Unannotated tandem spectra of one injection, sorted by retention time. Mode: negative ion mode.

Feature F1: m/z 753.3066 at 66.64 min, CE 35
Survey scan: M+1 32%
- major (>33%): 493.2812	511.2610	709.3900
- moderate (8-33%): 441.2299	623.3633	735.1881
- minor (<8%): 241.1004	259.1826	267.2524	329.1605	347.1853	459.4059	474.8672	492.1895	519.6567	639.5932	643.1404	707.5657

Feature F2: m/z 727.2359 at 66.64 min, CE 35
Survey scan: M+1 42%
- major (>33%): 501.2955	515.3917	709.2484
- moderate (8-33%): 503.2591	551.3677	665.4507	683.3398	697.3716
- minor (<8%): 353.1697	451.0041	484.3408	522.2626	529.0690	607.3492	663.3396	682.7247	704.7231	710.3251

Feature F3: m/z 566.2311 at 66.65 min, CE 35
- major (>33%): 306.2291	308.2576	453.4639	470.3452	522.4030	528.4105	548.4617
- moderate (8-33%): 324.1214	360.4257	367.9974	395.8572	433.1162	451.3672	492.2454	520.9389	524.2604	530.0467	556.7881

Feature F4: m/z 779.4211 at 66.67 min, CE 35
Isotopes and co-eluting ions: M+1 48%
- major (>33%): 585.4740	629.4649
- minor (<8%): 471.5300

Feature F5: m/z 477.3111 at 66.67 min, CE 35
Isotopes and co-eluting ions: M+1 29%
- major (>33%): 430.9424	433.1851	459.1107
- moderate (8-33%): 235.1228	273.3112	296.9902	309.3141	327.1570	383.1955	414.4049	415.4604	431.9556	447.3481	458.4491	460.1508	462.1274	468.2875
- minor (<8%): 339.3603

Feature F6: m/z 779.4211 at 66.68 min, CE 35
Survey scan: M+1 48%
- major (>33%): 585.4709	586.5506	629.4656	630.4426
- minor (<8%): 472.5135

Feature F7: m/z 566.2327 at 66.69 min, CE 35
- major (>33%): 469.7803	505.8780	522.3548	523.0445	548.3198
- moderate (8-33%): 178.9508	272.2182	275.1366	299.2733	327.9778	398.3627	399.4207	417.3141	470.5041	471.5417	496.1779	536.2311	543.7052

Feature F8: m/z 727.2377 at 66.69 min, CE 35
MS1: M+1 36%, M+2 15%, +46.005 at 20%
- major (>33%): 501.4283	515.3299	709.4446
- moderate (8-33%): 533.3753	551.2784	643.1490	665.3355	708.8360
- minor (<8%): 341.8308	380.6685	483.1949	503.3587	531.2313	675.4909	681.3179	683.6237	697.2397	707.9018

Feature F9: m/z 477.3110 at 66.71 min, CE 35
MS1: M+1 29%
- major (>33%): 362.6934	403.0992	431.2056	441.1358	449.8029	459.0815	459.8851
- moderate (8-33%): 311.2906	357.3681	385.3609	393.0880	414.2830	420.0466	434.9543	455.6810	457.2307	462.3207	468.2610

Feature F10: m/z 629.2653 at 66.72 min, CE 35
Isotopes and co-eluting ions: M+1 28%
- major (>33%): 353.2228
- moderate (8-33%): 275.1935	610.2703	611.2639
- minor (<8%): 257.1054	274.1421	350.9669	353.8469	375.4290	449.5063	499.2792	543.8216	565.3447	569.3238	578.8736	582.7729	584.6912	601.1458

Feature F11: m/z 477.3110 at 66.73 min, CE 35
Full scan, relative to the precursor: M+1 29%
- major (>33%): 386.0900	422.8800	430.4358	432.8960	442.1051	459.4719	460.9627	461.7109
- moderate (8-33%): 318.3041	331.9483	372.4446	388.3224	417.3347	432.1072	434.9538	446.1363	455.9899	460.1136

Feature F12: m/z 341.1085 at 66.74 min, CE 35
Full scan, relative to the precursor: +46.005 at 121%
- major (>33%): 178.9833	323.2052
- moderate (8-33%): 112.9390	143.0460	161.0023	295.0394	297.0855	322.3829	325.3370
- minor (<8%): 100.9000	119.1395	124.8875	130.9639	244.1660	253.2453	267.0313	281.2073	306.9856

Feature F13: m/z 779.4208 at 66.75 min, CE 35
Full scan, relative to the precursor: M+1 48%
- major (>33%): 585.5711	586.6146	629.4422	630.4758
- minor (<8%): 471.3472	472.5591	736.4246	758.2291	762.7964

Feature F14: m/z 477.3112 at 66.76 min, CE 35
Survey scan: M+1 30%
- major (>33%): 362.3042	378.0688	393.0538	432.1819	432.9116	451.3930	460.2593
- moderate (8-33%): 167.0371	277.9251	281.0974	291.2590	379.3073	393.8246	410.1386	431.1867	441.2289	442.4456	456.2378

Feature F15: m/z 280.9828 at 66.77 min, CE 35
- major (>33%): 235.1002	237.0991	263.2128	265.1481
- moderate (8-33%): 128.9616	162.8832	208.9319	219.1021	238.2524	252.8816
- minor (<8%): 166.9372	171.0959	175.0687	177.0657	213.2009	220.2210	221.0548	225.0696

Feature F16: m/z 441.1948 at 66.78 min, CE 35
- major (>33%): 253.1026	311.1743	381.1444	399.1413
- moderate (8-33%): 196.9072	245.0965	247.1022	259.2187	277.1600	293.2746	344.9944	363.2812	379.2072	395.0796
- minor (<8%): 237.2457	285.3092	378.1400	423.2885

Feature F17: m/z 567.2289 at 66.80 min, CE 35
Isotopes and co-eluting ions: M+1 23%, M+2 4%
- major (>33%): 307.0077	309.0964	325.2684
- moderate (8-33%): 275.1899	359.1997	471.4941	482.2126	505.5251	515.5374	523.2735	549.2832
- minor (<8%): 181.1441	274.2333	343.0006	351.3513	395.6974	421.7241	558.0342

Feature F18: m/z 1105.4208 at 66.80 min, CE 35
- major (>33%): 909.3470
- moderate (8-33%): 861.3728	891.3357	963.1986	1057.3390	1087.2501
- minor (<8%): 712.4550	713.5674	733.1478	767.5178	801.6243	873.2767	893.3499	895.5101	911.3936

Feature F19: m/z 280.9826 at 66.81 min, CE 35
- major (>33%): 235.0107	237.1148	263.1068	265.2051
- moderate (8-33%): 128.8873	130.8443	243.1007	253.2227
- minor (<8%): 153.1753	170.1476	191.1491	193.1237	203.0672	219.1948	235.9661	237.9347	238.9910	266.0825

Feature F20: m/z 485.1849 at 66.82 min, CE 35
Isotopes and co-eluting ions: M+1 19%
- major (>33%): 409.7351	448.1680	449.1641	467.2122	469.4436
- moderate (8-33%): 237.1393	280.2867	297.2283	388.7784	407.9360	413.2643	422.2545	429.2661	439.2361	440.3552	441.1901	450.2994	465.8018

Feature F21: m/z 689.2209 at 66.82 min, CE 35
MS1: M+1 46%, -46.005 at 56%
- major (>33%): 227.2382	460.9644	565.3445	581.0876	642.9631	645.1422	659.3270
- moderate (8-33%): 372.8390	377.4064	405.1763	431.3842	463.5486	546.4123	559.0175	593.4183	601.3373	607.2183	671.6208

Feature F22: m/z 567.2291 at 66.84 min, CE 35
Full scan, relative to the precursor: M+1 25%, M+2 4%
- major (>33%): 307.1138	309.1309	523.1844
- moderate (8-33%): 257.0769	275.1273	325.1666	396.2026	471.1451	489.3862	498.8524	549.3293
- minor (<8%): 229.1868	249.2713	307.9159	317.2963	351.2070	355.2394	529.5332

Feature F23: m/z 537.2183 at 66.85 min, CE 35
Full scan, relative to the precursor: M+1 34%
- major (>33%): 257.0974	309.1776	491.1389	493.4830
- moderate (8-33%): 273.9323	291.0236	325.1274	343.2214	365.3668	409.3292	441.1573	453.3206	463.0126	492.8494	497.2329	503.3671	519.4196	520.6046

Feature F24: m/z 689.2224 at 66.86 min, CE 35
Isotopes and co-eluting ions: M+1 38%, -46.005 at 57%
- major (>33%): 236.9689	277.2157	285.1883	308.1784	349.1782	352.8977	425.2832	430.8174	447.3124	461.2961	474.7181	499.3826	555.9078	581.0992	591.5646	606.4686	641.3972	670.9684

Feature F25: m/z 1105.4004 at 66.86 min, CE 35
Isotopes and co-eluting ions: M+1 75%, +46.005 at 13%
- major (>33%): 909.4077
- moderate (8-33%): 713.3848	861.3065	891.4296	963.3190	1039.4480	1057.4777	1087.3806
- minor (<8%): 712.1530	715.1783	733.6275	767.3605	911.3645	1069.5442

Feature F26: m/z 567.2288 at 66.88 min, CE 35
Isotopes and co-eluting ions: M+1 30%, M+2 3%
- major (>33%): 289.2473	307.1503	309.1263	325.1699	523.2687	549.4272
- moderate (8-33%): 257.0670	273.0463	275.1628	291.1566	399.2197	409.0508	417.0185	491.1145	505.2134	507.0891	521.4693	533.3272

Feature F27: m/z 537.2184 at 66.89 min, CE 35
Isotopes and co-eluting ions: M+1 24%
- major (>33%): 257.1479	291.1021	309.2025	493.4002	503.2466
- moderate (8-33%): 290.3395	328.0834	342.9814	355.1981	385.3102	389.2650	400.7198	441.3793	459.2862	485.2952	491.5091	505.0931	519.2648

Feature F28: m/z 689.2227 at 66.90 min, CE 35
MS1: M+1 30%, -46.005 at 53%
- major (>33%): 347.1451	381.2086	431.0562	581.3362	591.3340	593.5927	643.2473	652.9615	670.9846
- moderate (8-33%): 329.2875	341.2979	427.1933	563.0574	601.9750	609.5708	644.9360	669.1309	671.5944

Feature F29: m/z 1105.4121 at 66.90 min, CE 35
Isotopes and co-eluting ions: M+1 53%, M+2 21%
- major (>33%): 909.2860
- moderate (8-33%): 861.4600	891.3788	963.3295	1057.3188	1087.2913
- minor (<8%): 713.5396	767.3542	893.4303	911.5377	923.3740	945.2356	1069.5276

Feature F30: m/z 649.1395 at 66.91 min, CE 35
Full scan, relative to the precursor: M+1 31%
- major (>33%): 605.3376
- moderate (8-33%): 309.2128	602.6354	604.7361	631.2354
- minor (<8%): 307.3297	312.8979	343.2474	507.2654	531.4076	547.4350	549.3442	572.9987	606.7628	618.5123	619.3179	627.3242	635.2471

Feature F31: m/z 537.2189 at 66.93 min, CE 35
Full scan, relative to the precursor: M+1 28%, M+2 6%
- major (>33%): 309.1249
- moderate (8-33%): 180.9631	257.0331	291.1324	441.3403	459.4805	493.3796	503.1139	519.3494
- minor (<8%): 173.1937	195.0734	343.1107	351.0609	357.0020	391.4377	465.2006	477.3127	505.3688

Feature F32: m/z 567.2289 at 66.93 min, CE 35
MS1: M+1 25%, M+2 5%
- major (>33%): 308.1630	309.1333	524.3792	550.1790
- moderate (8-33%): 256.0650	291.0251	306.9690	310.3532	426.3423	495.0787	521.9936	523.2791	531.7951	532.8984
- minor (<8%): 386.2059	394.2589	534.7324	540.9686

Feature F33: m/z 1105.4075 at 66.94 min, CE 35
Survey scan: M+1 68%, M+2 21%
- major (>33%): 909.4646
- moderate (8-33%): 713.4072	861.4246	891.3318	963.3824	1057.5374	1087.3573
- minor (<8%): 715.2830	733.4346	875.3669	893.2139	911.4896	945.3182	1056.9323	1069.3547

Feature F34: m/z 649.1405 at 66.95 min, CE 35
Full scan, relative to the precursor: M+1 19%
- major (>33%): 605.3839
- moderate (8-33%): 309.1842	383.1216	398.6957	603.3515	604.7444	631.1725	632.6857	640.4027
- minor (<8%): 323.0198	327.2457	379.0345	465.5173	517.4584	577.0179	612.3984	613.3242	629.1290

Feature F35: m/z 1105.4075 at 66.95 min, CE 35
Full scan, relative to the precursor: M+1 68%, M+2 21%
- major (>33%): 909.3517	910.3434
- moderate (8-33%): 891.5884	892.4796	964.3087	1057.3859	1058.3180	1087.6215	1088.3995
- minor (<8%): 713.2175	714.4565	787.3812	802.4827	861.5043	862.3993	874.5138	930.3151	1040.5928

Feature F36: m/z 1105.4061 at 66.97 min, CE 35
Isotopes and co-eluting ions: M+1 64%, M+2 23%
- major (>33%): 909.4258
- moderate (8-33%): 861.3893	891.3998	963.2833	1057.3749	1087.2664
- minor (<8%): 711.8022	713.4951	726.5127	767.4565	875.2338	893.4023	929.3199	1069.1536

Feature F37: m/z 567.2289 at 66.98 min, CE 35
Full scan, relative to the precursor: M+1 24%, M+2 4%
- major (>33%): 307.1035	308.2346	309.2682	310.2125	326.0654	522.3798	538.2192
- moderate (8-33%): 276.0809	437.9879	456.2902	472.3409	486.1185	492.3179	516.2988	517.3098	521.2032	523.8394	524.4518

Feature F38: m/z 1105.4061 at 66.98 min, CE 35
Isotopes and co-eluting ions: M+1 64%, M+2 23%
- major (>33%): 909.4810	910.3822	1088.4480
- moderate (8-33%): 862.5061	892.3337	964.4180	1058.2393	1087.4292
- minor (<8%): 714.4937	727.4641	734.4097	861.3304	880.5179	894.5880	924.4163	930.2654	963.2373	1057.3555

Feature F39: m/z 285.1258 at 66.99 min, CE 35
- major (>33%): 267.1403
- moderate (8-33%): 241.1070	269.1757
- minor (<8%): 92.9656	160.1548	212.9584	216.9515	225.0681	227.1066	239.2186	249.1150	268.1208	270.1332

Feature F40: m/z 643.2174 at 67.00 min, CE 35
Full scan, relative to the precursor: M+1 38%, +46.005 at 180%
- major (>33%): 523.1589
- moderate (8-33%): 327.0910	371.0257	461.3520	491.2770	599.0771
- minor (<8%): 218.0184	219.2749	276.9240	282.2423	323.1309	341.0842	373.3115	479.1867	567.4792	571.5421	611.1086	612.0284

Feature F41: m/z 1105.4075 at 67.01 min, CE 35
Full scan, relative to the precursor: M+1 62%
- major (>33%): 909.2971	910.4592
- moderate (8-33%): 891.3528	892.3914	964.2677	1058.3121	1087.4231	1088.4039
- minor (<8%): 713.4178	714.4862	725.0287	728.4796	861.0948	861.9541	862.5559	952.1730	963.2411	1057.3115

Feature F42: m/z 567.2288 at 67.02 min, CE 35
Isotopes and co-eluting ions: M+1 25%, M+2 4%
- major (>33%): 257.1487	307.1201	308.2607	308.9867	310.2482	332.4083	469.3229	521.7499	523.7796	549.6929	550.3679
- moderate (8-33%): 311.0869	324.9933	326.1451	376.4210	389.1884	430.1301	524.4942

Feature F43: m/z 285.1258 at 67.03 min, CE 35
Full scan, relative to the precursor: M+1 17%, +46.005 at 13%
- major (>33%): 241.2903	267.1168
- moderate (8-33%): 269.1530
- minor (<8%): 197.1501	208.0964	223.0171	227.1005	236.7620	239.3009	248.9714	268.0084

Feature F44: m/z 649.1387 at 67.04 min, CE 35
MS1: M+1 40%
- major (>33%): 605.2128
- moderate (8-33%): 487.1281	504.7147	603.2425	617.4229	631.3994
- minor (<8%): 426.4067	428.3036	470.3463	471.2565	495.4610	512.8443	535.3042	551.5396	568.1265	584.4927	596.0793	613.1039

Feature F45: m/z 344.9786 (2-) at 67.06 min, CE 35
- major (>33%): 281.0234
- minor (<8%): 327.3112

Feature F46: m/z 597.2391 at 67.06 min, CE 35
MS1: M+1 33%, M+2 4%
- major (>33%): 275.1134	321.3065
- moderate (8-33%): 257.0052	579.2498
- minor (<8%): 181.1040	213.1753	255.0659	274.0108	309.1038	565.5590	578.2292

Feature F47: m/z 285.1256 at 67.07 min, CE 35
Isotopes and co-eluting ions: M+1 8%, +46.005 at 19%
- major (>33%): 241.1807	267.1001
- moderate (8-33%): 269.1935
- minor (<8%): 225.2400	239.1290	248.7215	265.2069	268.0156

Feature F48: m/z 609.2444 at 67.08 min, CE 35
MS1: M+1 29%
- major (>33%): 403.2073
- minor (<8%): 354.8806	359.1516	397.3576	459.1197	479.4747	489.2311	516.2588	562.5832	563.2847	565.5275	577.2493	578.6301	591.1888	592.1591

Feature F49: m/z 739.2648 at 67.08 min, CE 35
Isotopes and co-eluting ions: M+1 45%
- major (>33%): 563.3923	663.2784	695.4622	721.2036
- moderate (8-33%): 577.2368	694.7313
- minor (<8%): 361.2886	379.1682	435.2941	479.3809	528.7131	545.2984	571.3806	603.5466	621.2385	645.0801	704.1938	707.2397

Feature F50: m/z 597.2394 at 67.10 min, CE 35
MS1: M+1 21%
- major (>33%): 275.1798	321.2765
- moderate (8-33%): 257.1633	579.2632
- minor (<8%): 213.1791	274.1514	289.2029	309.2049	322.2023	478.6891	500.9579	553.3640

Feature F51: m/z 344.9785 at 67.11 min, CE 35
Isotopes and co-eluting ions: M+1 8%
- major (>33%): 281.0723
- minor (<8%): 327.2561

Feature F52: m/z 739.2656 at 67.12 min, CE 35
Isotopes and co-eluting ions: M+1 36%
- major (>33%): 563.3860	663.3154	695.3526	721.3788
- moderate (8-33%): 577.3815
- minor (<8%): 545.3278	603.0909	661.4721	707.2496

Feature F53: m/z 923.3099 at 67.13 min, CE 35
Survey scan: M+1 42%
- major (>33%): 551.2889	768.3989	862.8053	905.2177
- moderate (8-33%): 371.4280	451.0837	543.3129	565.2424	599.2099	749.0788	775.5267	791.8111	873.4189	886.9125	892.6779	904.1769
- minor (<8%): 603.4553	729.4547

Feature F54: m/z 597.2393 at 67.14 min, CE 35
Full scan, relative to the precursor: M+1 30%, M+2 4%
- major (>33%): 275.1566	321.2238
- moderate (8-33%): 257.1517	579.3000
- minor (<8%): 212.9321	274.1537	322.2248	553.2090	578.5137

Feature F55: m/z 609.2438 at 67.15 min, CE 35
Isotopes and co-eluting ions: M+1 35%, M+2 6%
- major (>33%): 403.3481
- minor (<8%): 190.9597	233.0470	257.0633	271.2565	351.2784	381.3696	398.2861	435.3903	445.4077	489.1881	496.7197	511.3652	530.4565	565.2043	591.4871	594.4166

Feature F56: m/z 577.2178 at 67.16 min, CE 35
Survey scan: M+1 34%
- major (>33%): 403.3403	459.2806
- moderate (8-33%): 559.0654
- minor (<8%): 175.1138	329.1675	363.1252	370.9824	374.2656	410.4268	415.3987	425.4084	441.5273	515.5534	531.2595	533.1415	533.8953

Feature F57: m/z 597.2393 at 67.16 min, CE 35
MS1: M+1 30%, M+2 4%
- major (>33%): 275.1517	321.2421	322.2755
- moderate (8-33%): 256.9835	276.2117	579.3047	580.2476
- minor (<8%): 181.0487	213.1564	214.0774	289.1152	292.2170	323.2637	467.0773	538.3222	552.2204	553.3547	555.4924

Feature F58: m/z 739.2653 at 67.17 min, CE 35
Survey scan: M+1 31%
- major (>33%): 563.4330	663.3854	695.4351	721.4166
- moderate (8-33%): 545.2247	577.3571	603.3909	694.8201
- minor (<8%): 367.1767	449.3302	466.8216	501.2394	590.9589	605.3527	631.2715	651.5495	677.3195	693.4660

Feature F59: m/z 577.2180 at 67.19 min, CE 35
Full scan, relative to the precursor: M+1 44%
- major (>33%): 403.2210	459.2662
- minor (<8%): 373.1329	415.3006	515.0818	531.2313

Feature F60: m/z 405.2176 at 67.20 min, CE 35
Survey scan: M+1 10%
- major (>33%): 361.2962
- moderate (8-33%): 359.2183
- minor (<8%): 155.0183	205.1999	257.1345	275.3273	277.2941	341.3304	387.3845

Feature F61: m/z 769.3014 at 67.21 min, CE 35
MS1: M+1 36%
- major (>33%): 527.2636
- moderate (8-33%): 509.3075	725.4413
- minor (<8%): 257.1428	291.0262	405.2529	475.3854	479.1189	493.0951	511.1538	575.4402	673.3959	691.4650	707.3956	751.4106

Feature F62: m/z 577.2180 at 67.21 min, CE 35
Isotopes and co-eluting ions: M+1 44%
- major (>33%): 404.2750	460.3049
- moderate (8-33%): 376.3602	403.2516	415.2861	446.7545	459.1657	516.3303	531.4993	542.3365	560.4617
- minor (<8%): 283.2273	442.4452	482.1796	518.3144	532.5144	540.3303	569.5261

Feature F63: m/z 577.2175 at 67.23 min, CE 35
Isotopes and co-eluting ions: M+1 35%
- major (>33%): 403.2418	459.2647
- minor (<8%): 359.3360	415.3684	458.5595	515.4116	531.0795	554.5289	559.3443

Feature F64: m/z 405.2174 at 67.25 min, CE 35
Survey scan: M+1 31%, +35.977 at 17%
- major (>33%): 361.2599
- moderate (8-33%): 359.2776
- minor (<8%): 257.2384	275.2462	277.2397	387.2701

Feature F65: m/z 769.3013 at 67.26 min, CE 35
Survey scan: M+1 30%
- major (>33%): 527.2709	725.4153
- moderate (8-33%): 475.0836	479.3354	509.1813	511.3602
- minor (<8%): 291.0569	309.1830	345.1802	379.2860	409.1145	418.3228	461.1841	493.4424	639.1843	673.5251	707.2841	751.2749

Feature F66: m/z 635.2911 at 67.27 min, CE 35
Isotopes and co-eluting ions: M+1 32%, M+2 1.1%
- major (>33%): 275.1053
- moderate (8-33%): 257.0272	274.2111	359.3729
- minor (<8%): 181.0916	213.0959	309.0742

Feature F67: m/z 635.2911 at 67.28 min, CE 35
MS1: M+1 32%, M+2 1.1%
- major (>33%): 275.1143
- moderate (8-33%): 257.0004	276.1420	359.2389	360.3225
- minor (<8%): 181.1048	213.2137	214.1505	258.0985	274.1594	309.3297	618.3356

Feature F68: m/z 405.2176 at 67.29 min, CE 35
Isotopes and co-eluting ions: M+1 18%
- major (>33%): 361.3255
- moderate (8-33%): 359.2487
- minor (<8%): 155.0370	205.0646	257.2885	275.2807	277.2252	341.3575	387.2403

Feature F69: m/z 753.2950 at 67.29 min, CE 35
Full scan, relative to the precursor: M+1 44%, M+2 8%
- major (>33%): 511.2249
- moderate (8-33%): 381.2294	493.3124	709.3770
- minor (<8%): 233.1999	259.1314	347.0485	363.2418	397.1163	441.3187	459.3221	475.3132	477.4082	492.3417	510.1557	691.4990	693.3047	735.2889

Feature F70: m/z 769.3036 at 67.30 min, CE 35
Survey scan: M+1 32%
- major (>33%): 527.2867	725.3496
- moderate (8-33%): 493.2751	509.1660	511.3105	751.3957
- minor (<8%): 257.1438	291.0807	309.1363	379.3026	470.3264	475.2698	535.2073	707.5020	723.4851	735.5002

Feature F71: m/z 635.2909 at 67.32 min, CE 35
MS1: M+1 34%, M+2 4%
- major (>33%): 275.1121
- moderate (8-33%): 257.0446	274.1354	359.2819
- minor (<8%): 181.0679	213.1545	255.9791	309.0463

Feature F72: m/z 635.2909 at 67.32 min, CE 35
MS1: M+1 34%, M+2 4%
- major (>33%): 275.1062
- moderate (8-33%): 257.0501	276.2158	359.2847
- minor (<8%): 181.0526	213.0601	258.1619	309.1115	360.3500	617.3337

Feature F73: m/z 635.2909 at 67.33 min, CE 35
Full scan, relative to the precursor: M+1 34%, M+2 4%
- major (>33%): 275.1016	276.1540
- moderate (8-33%): 257.1118	277.1964	360.3284	361.2885
- minor (<8%): 181.0922	213.1424	258.0576	259.1692	309.1961	311.1389	359.3777	465.3568	505.4532	618.3469	619.2017

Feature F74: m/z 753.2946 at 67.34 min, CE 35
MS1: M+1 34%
- major (>33%): 511.1687
- moderate (8-33%): 381.2302	493.2820	709.4136
- minor (<8%): 241.1980	259.1145	329.3235	345.0834	347.1429	363.0808	441.0893	459.3034	475.2724	477.1680	579.2900	706.9052	721.3064	735.3425

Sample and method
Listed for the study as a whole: Petroselinum crispum, blank sample
Instrument: LTQ-FT (Thermo Fisher Scientific)
Run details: cultivar: Paramount; tissue: root; organism: Petroselinum crispum
Title: LC-MS analysis of parsley
Accession: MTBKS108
